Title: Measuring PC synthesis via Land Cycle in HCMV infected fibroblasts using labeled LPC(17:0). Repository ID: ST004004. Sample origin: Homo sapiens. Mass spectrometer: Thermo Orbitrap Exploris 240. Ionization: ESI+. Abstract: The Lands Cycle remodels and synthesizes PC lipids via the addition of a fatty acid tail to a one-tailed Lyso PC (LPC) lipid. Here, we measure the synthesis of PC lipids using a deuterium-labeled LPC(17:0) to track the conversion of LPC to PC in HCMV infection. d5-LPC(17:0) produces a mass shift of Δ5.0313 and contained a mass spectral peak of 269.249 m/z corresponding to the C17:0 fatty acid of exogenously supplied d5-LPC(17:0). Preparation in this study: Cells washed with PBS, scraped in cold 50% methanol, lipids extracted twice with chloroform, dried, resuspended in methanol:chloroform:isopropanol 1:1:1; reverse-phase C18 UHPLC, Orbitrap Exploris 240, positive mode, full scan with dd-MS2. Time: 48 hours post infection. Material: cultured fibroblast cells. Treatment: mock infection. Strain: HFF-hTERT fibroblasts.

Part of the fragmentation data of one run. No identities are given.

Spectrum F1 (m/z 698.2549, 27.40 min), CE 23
166.8385 = 38 | 202.0657 = 73 | 221.0846 = 71 | 225.0429 = 53 | 239.0948 = 93 | 265.0924 = 38 | 293.8788 = 35 | 295.1028 = 100 | 369.1228 = 76

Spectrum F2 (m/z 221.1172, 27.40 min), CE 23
65.9779 = 4 | 77.0325 = 4 | 90.9767 = 13 | 100.0673 = 4 | 152.0485 = 4 | 163.0679 = 4 | 165.0555 = 4 | 193.1214 = 5 | 221.1172 = 100

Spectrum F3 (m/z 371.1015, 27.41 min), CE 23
61.9826 = 35 | 77.0176 = 35 | 135.1290 = 41 | 145.8546 = 31 | 255.7417 = 33 | 322.2132 = 32 | 355.0700 = 100

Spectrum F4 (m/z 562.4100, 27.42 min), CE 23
115.1155 = 58 | 141.0144 = 56 | 158.0022 = 46 | 169.9901 = 52 | 202.0657 = 100 | 227.8266 = 46 | 232.0773 = 50 | 288.2484 = 53 | 311.0098 = 52

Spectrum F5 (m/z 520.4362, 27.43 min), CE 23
141.9374 = 97 | 172.9133 = 94 | 322.9025 = 96 | 366.9811 = 100

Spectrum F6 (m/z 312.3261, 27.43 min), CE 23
183.2012 = 4 | 312.3258 = 100

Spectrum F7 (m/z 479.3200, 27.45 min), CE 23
102.8621 = 94 | 107.9525 = 88 | 148.1646 = 91 | 270.8305 = 87 | 377.3334 = 100 | 429.9194 = 97

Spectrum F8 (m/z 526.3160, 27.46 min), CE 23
83.0060 = 67 | 233.1083 = 68 | 243.8710 = 65 | 265.9817 = 63 | 279.0056 = 65 | 327.2033 = 100 | 332.2805 = 64

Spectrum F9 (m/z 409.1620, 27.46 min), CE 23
83.0731 = 6 | 149.1912 = 6 | 227.9042 = 6 | 268.9680 = 6 | 409.1621 = 100

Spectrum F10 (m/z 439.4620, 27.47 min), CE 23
62.0027 = 100 | 128.1330 = 82 | 196.9845 = 91 | 202.9771 = 79 | 286.8653 = 78

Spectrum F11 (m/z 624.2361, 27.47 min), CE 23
214.0691 = 92 | 239.0947 = 100 | 261.9722 = 95 | 332.2578 = 75 | 369.1196 = 98 | 402.8029 = 86 | 457.0509 = 80

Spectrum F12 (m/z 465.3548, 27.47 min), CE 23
73.9709 = 10 | 129.1717 = 8 | 129.8511 = 9 | 136.9948 = 11 | 223.8100 = 9 | 287.7955 = 10 | 378.6830 = 8 | 465.3543 = 100

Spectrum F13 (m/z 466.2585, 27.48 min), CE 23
79.8985 = 92 | 100.0434 = 86 | 107.0188 = 100 | 141.9542 = 83 | 293.1567 = 85 | 294.1381 = 86 | 364.7916 = 83 | 411.0502 = 87

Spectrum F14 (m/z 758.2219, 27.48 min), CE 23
149.0450 = 13 | 221.0846 = 16 | 239.0949 = 18 | 281.0508 = 44 | 299.0617 = 100 | 355.0697 = 54 | 359.0290 = 33 | 415.0367 = 54 | 429.0887 = 52 | 503.1071 = 70

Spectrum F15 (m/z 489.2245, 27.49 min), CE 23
61.9158 = 2 | 88.9782 = 2 | 90.0228 = 2 | 149.1350 = 2 | 202.0657 = 4 | 219.9968 = 2 | 335.9828 = 2 | 377.1894 = 6 | 433.2490 = 10 | 489.2253 = 100

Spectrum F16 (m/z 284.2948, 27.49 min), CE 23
284.2946 = 100

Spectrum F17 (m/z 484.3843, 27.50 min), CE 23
75.8914 = 52 | 104.8943 = 57 | 117.9988 = 66 | 133.0856 = 56 | 202.0656 = 100 | 257.2835 = 52 | 259.3025 = 51 | 305.8528 = 56

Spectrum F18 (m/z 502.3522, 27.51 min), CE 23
247.9820 = 58 | 281.0517 = 65 | 299.0619 = 96 | 332.7393 = 60 | 406.4796 = 55 | 415.0363 = 100

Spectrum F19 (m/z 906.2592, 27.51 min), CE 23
355.0702 = 100 | 360.3692 = 33 | 429.0880 = 94 | 512.1716 = 37 | 541.2209 = 34 | 542.8575 = 36 | 720.7133 = 36 | 733.1130 = 36 | 831.1284 = 49

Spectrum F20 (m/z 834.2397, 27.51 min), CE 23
196.8550 = 65 | 355.0712 = 89 | 356.0716 = 100 | 357.0672 = 96 | 747.4942 = 82

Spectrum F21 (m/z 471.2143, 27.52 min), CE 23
145.8108 = 6 | 175.1325 = 5 | 280.3422 = 6 | 313.2620 = 6 | 471.2139 = 100

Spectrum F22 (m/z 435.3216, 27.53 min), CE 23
84.1052 = 89 | 156.1902 = 95 | 160.8712 = 92 | 189.1853 = 90 | 385.9804 = 100

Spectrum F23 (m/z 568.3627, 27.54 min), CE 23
71.1000 = 48 | 135.8542 = 59 | 158.0035 = 48 | 175.8961 = 55 | 202.0659 = 100 | 240.0324 = 49 | 316.3468 = 55

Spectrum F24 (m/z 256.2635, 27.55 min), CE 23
256.2633 = 100

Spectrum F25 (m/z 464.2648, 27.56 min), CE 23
192.0475 = 100 | 272.8672 = 90 | 334.3839 = 85 | 358.3323 = 81 | 427.1907 = 84 | 441.4913 = 80

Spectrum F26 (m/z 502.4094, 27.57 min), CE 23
98.0778 = 37 | 165.0601 = 45 | 240.9098 = 35 | 241.0728 = 41 | 278.2683 = 41 | 281.0504 = 42 | 293.2630 = 38 | 299.0618 = 100 | 415.0357 = 87

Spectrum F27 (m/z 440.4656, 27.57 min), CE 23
61.9172 = 72 | 74.0329 = 65 | 79.9971 = 77 | 138.1177 = 75 | 138.9883 = 72 | 397.1094 = 68 | 423.3333 = 100

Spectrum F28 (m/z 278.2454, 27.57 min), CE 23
149.0234 = 100 | 160.0015 = 18 | 167.0341 = 21 | 278.2456 = 72

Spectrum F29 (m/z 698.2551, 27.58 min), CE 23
123.0010 = 42 | 164.2038 = 43 | 221.0841 = 83 | 225.0422 = 60 | 295.1036 = 100 | 369.1225 = 53 | 466.0164 = 43

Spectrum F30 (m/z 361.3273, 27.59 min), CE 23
51.4348 = 4 | 56.8397 = 5 | 59.6570 = 6 | 140.9470 = 4 | 148.4185 = 5 | 148.7622 = 5 | 161.5475 = 5 | 361.3271 = 100
